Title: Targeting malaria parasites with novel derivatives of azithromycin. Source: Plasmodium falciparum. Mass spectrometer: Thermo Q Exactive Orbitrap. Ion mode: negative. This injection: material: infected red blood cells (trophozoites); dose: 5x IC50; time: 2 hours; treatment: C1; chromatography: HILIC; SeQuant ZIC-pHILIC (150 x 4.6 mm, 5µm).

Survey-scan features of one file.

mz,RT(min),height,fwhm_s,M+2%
451.329,15.21,3.0e6,91,-
513.330,15.23,2.0e6,91,-
515.330,15.23,4.5e5,87,-
242.151,15.24,2.7e5,28,-
606.075,15.29,3.5e5,15,6
156.943,15.34,2.7e5,77,-
261.038,15.37,9.0e5,13,2
204.914,15.46,5.8e5,37,-
100.986,15.46,3.9e5,13,-
347.040,15.46,3.1e5,13,5
94.981,15.49,2.7e5,5,-
229.083,15.52,1.1e6,14,2
138.942,15.56,3.1e5,41,-
260.880,15.56,2.6e5,33,-
426.023,15.57,2.8e5,22,3
172.917,15.61,2.4e5,37,-
147.030,15.64,3.6e5,16,-
104.035,15.67,9.5e5,15,-
94.981,15.70,4.0e5,15,-
140.012,15.72,4.5e5,17,-
154.916,15.79,2.6e5,21,-
220.888,15.80,8.5e5,28,-
276.854,15.80,2.5e5,21,-
236.862,15.82,6.6e5,15,20
96.970,15.84,2.7e5,5,-
272.838,15.90,2.8e5,7,-
256.864,15.90,2.6e5,7,-
96.970,15.92,2.0e6,4,-
190.892,15.92,3.9e5,8,-
308.815,15.94,2.4e5,6,-
96.970,16.02,2.1e7,5,-
317.058,16.03,3.4e5,13,-
820.767,16.05,3.7e5,11,-
276.989,16.05,3.6e5,11,-
510.860,16.05,2.4e5,13,-
96.970,16.07,2.6e7,4,-
196.951,16.07,6.2e5,12,-
512.823,16.07,3.3e5,10,-
610.800,16.07,2.6e5,10,-
98.974,16.07,2.5e5,15,-
194.947,16.10,3.4e7,12,-
292.924,16.10,2.0e7,12,3
176.936,16.10,1.3e7,12,-
390.901,16.10,6.4e6,11,-
488.878,16.10,2.2e6,11,-
428.856,16.10,1.9e6,16,-
624.810,16.10,1.0e6,13,12
586.854,16.10,8.3e5,10,-
722.789,16.10,7.4e5,11,-
412.883,16.10,4.2e5,14,-
314.906,16.10,3.8e5,16,-
158.925,16.10,3.4e5,12,-
96.960,16.10,3.0e5,10,-
232.903,16.11,2.4e6,22,-
330.880,16.11,1.8e6,17,-
526.833,16.11,1.3e6,14,-
196.926,16.11,1.1e6,36,-
134.926,16.11,6.8e5,33,-
216.929,16.11,5.1e5,16,-
196.895,16.11,3.5e5,20,-
259.023,16.11,3.3e5,27,-
96.961,16.11,3.0e5,12,-
214.892,16.11,2.4e5,22,-
760.744,16.13,4.3e5,17,20
858.721,16.15,2.8e5,14,-
662.766,16.16,6.0e5,19,-
445.053,16.19,6.4e5,14,3
564.789,16.21,5.2e5,23,-
152.936,16.21,3.7e5,34,-
798.699,16.21,2.6e5,15,24
466.812,16.23,4.1e5,29,-
700.723,16.23,3.4e5,15,-
145.014,16.26,2.6e5,14,-
368.836,16.28,4.5e5,26,-
504.768,16.31,3.5e5,20,-
602.745,16.31,2.9e5,17,-
640.701,16.31,2.6e5,15,-
252.848,16.37,4.8e5,31,-
289.034,16.37,2.7e5,15,-
308.815,16.39,3.9e5,48,-
406.792,16.39,2.8e5,24,-
133.014,16.57,3.6e6,15,1
190.892,16.62,6.1e5,82,-
154.062,16.64,2.9e5,100,-
116.960,16.65,3.5e6,72,-
160.950,16.65,3.2e6,71,-
346.126,16.65,2.3e5,14,-
565.048,16.69,2.6e5,14,-
118.958,16.70,2.6e5,73,-
202.120,16.79,4.1e5,18,-
154.916,16.79,3.6e5,67,-
198.906,16.79,3.3e5,67,-
272.838,16.80,5.8e5,70,-
162.948,16.80,2.6e5,73,-
372.794,16.82,2.8e5,53,-
451.329,16.90,2.4e6,100,5
236.862,16.95,7.9e5,59,-
487.306,16.97,3.4e5,97,-
514.328,17.05,8.4e5,105,5
259.023,17.05,8.3e5,14,2
179.056,17.05,5.4e5,16,-
513.330,17.07,1.4e6,104,-
175.036,17.32,3.9e5,12,-
220.888,17.45,3.8e5,79,-
259.023,17.57,2.9e5,16,-
256.864,17.62,3.1e5,92,-
174.918,17.77,3.1e5,61,-
216.929,18.06,2.5e5,45,-
96.960,18.24,6.0e5,9,-
96.970,18.41,7.7e5,87,-
96.960,18.44,1.7e6,10,-
549.297,18.56,1.1e6,39,-
232.884,18.56,2.9e5,42,-
194.937,18.61,6.7e5,35,-
194.928,18.63,3.4e6,22,-
96.960,18.63,2.4e6,29,-
216.910,18.63,1.2e6,33,-
118.942,18.63,5.4e5,91,-
216.919,18.63,3.7e5,95,-
196.924,18.63,3.1e5,22,-
550.300,18.65,3.2e5,39,-
88.988,18.78,4.1e5,41,-
173.009,18.78,2.9e5,34,-
152.918,18.80,3.0e5,217,-
158.935,18.80,2.4e5,133,-
149.009,18.95,3.3e5,138,-
96.960,19.42,5.6e5,15,-
90.971,19.42,2.5e5,97,-
514.328,19.77,5.9e5,104,-
96.960,19.77,4.9e5,9,-
100.986,19.77,2.8e5,98,-
90.971,19.77,2.6e5,14,-
158.944,19.79,2.4e5,124,-
96.970,19.89,4.4e5,7,-
96.960,19.91,4.3e5,18,-
96.970,20.04,4.7e5,9,-
100.986,20.06,2.6e5,144,-
96.960,20.21,3.8e5,12,-
96.970,20.23,4.3e5,9,-
96.970,20.31,4.3e5,43,-
90.971,20.36,3.1e5,22,-
96.960,20.38,3.6e5,78,-
192.920,20.48,3.1e5,227,-
90.971,20.60,2.9e5,8,-
90.971,20.65,3.1e5,6,-
152.927,20.67,2.8e5,409,-
90.971,20.77,3.3e5,6,-
90.971,20.92,3.5e5,7,-
90.971,21.04,3.5e5,7,-
96.970,21.04,3.2e5,51,-
90.971,21.19,4.2e5,11,-
90.971,21.33,3.9e5,9,-
116.929,21.43,3.0e5,90,-
90.971,21.55,3.9e5,12,-
156.943,21.81,7.5e5,485,-
90.971,21.81,4.3e5,26,-
90.971,22.14,4.2e5,8,-
90.971,22.29,4.3e5,11,-
90.971,22.48,4.0e5,4,-
90.971,22.55,3.7e5,4,-
96.970,22.62,2.3e5,35,-
145.098,22.69,5.1e5,20,-
219.067,22.71,2.4e5,16,-
90.971,22.84,4.2e5,6,-
90.971,22.98,4.1e5,9,-
90.971,23.24,4.0e5,6,-
90.971,23.41,4.4e5,11,-
173.105,24.17,4.9e5,25,-
90.971,24.39,4.5e5,11,-
90.971,24.70,4.6e5,16,-
90.971,25.53,5.2e5,41,-
90.971,25.77,5.0e5,24,-
90.971,26.29,5.3e5,22,-
190.919,26.30,2.9e5,374,-
90.971,26.68,5.4e5,15,-
90.971,26.75,5.2e5,26,-
90.971,27.16,4.8e5,9,-
256.891,27.18,3.5e5,277,-
222.915,27.27,4.2e5,74,-
100.986,27.37,2.4e5,8,-
531.255,27.52,3.8e5,18,109
94.981,27.53,5.8e5,6,-
277.145,27.55,7.5e5,24,-
94.981,27.60,6.6e5,4,-
96.970,27.60,3.0e5,25,-
288.157,27.64,6.6e5,40,-
94.981,27.66,6.5e5,15,-
166.054,27.69,2.6e6,142,-
235.171,27.69,3.0e5,24,-
221.155,27.71,2.4e5,26,-
263.135,27.71,2.3e5,21,-
495.323,27.72,3.8e5,19,-
207.150,27.72,2.3e5,29,-
549.306,27.74,4.7e5,29,-
490.875,27.74,3.5e5,23,-
261.138,27.78,5.7e5,43,-
490.307,27.78,3.5e5,30,-
492.872,27.78,3.3e5,24,-
487.306,27.80,2.8e6,47,-
225.203,27.80,4.3e5,6,-
451.450,27.80,2.8e5,6,-
225.124,27.80,2.7e5,18,-
512.346,27.81,3.0e5,27,-
225.116,27.83,2.7e5,21,-
182.010,27.84,1.4e6,33,-
775.475,27.86,2.3e5,21,-
271.167,27.87,2.5e5,26,-
142.124,27.89,2.4e5,18,-
742.552,27.91,3.2e5,16,-
474.314,27.91,3.1e5,52,-
250.145,27.91,3.1e5,27,-
311.169,27.92,6.6e5,28,-
728.532,27.94,4.2e5,32,-
381.203,27.94,3.9e5,32,-
237.125,27.94,3.3e5,37,-
198.060,27.94,2.3e5,11,-
225.161,27.95,3.9e7,42,-
453.335,27.95,2.4e6,37,-
205.160,27.95,3.9e5,18,-
212.075,27.95,2.3e5,20,-
451.329,27.97,5.2e7,36,-
513.409,27.97,2.5e5,34,-
743.551,28.00,2.7e5,7,-
452.332,28.01,1.4e7,36,-
451.264,28.01,3.8e5,35,-
513.250,28.01,2.6e5,31,-
740.501,28.03,1.0e7,30,-
227.167,28.03,4.2e5,42,-
454.338,28.03,3.1e5,37,-
713.474,28.03,3.0e5,42,-
513.330,28.04,3.6e7,35,10
677.497,28.04,2.0e7,29,11
965.667,28.07,4.0e5,22,-
248.080,28.07,4.0e5,6,-
325.185,28.07,2.7e5,30,-
739.498,28.09,2.4e7,29,-
391.285,28.09,2.2e6,7,3
224.166,28.09,4.1e5,38,-
281.249,28.09,3.6e5,38,-
253.218,28.09,3.2e5,29,-
227.202,28.09,2.6e5,20,-
213.186,28.09,2.4e5,5,-
742.497,28.10,5.1e5,26,-
496.306,28.10,4.3e5,11,-
700.482,28.10,2.8e5,33,-
297.153,28.12,3.1e5,23,-
489.304,28.15,1.0e6,47,-
535.313,28.15,5.0e5,51,-
762.482,28.15,2.8e5,31,-
699.479,28.18,5.3e5,40,-
680.506,28.18,4.0e5,28,-
761.480,28.26,6.0e5,41,-
473.311,28.32,9.0e5,53,-
229.110,28.38,2.9e5,27,-
213.115,28.48,6.9e5,20,-
100.986,28.48,4.8e5,22,-
348.022,28.74,6.1e5,27,4
303.037,28.78,4.5e5,25,-
100.986,28.79,5.4e5,10,-
258.052,28.79,4.3e5,22,-
100.986,29.07,5.7e5,21,-
100.986,29.44,5.9e5,13,-
100.986,29.69,6.1e5,7,-
100.986,29.91,6.3e5,9,-
100.986,29.97,6.3e5,6,-
100.986,30.12,6.6e5,6,-
100.986,30.24,6.7e5,13,-
100.986,30.44,7.2e5,6,-
100.986,30.65,7.5e5,14,-
100.986,30.74,7.9e5,4,-
100.986,30.82,8.0e5,5,-
100.986,30.90,8.3e5,6,-
100.986,31.10,8.7e5,19,-
100.986,31.33,9.4e5,13,-
100.986,31.52,8.8e5,4,-
100.986,31.75,9.5e5,14,-
100.986,31.85,1.0e6,11,-
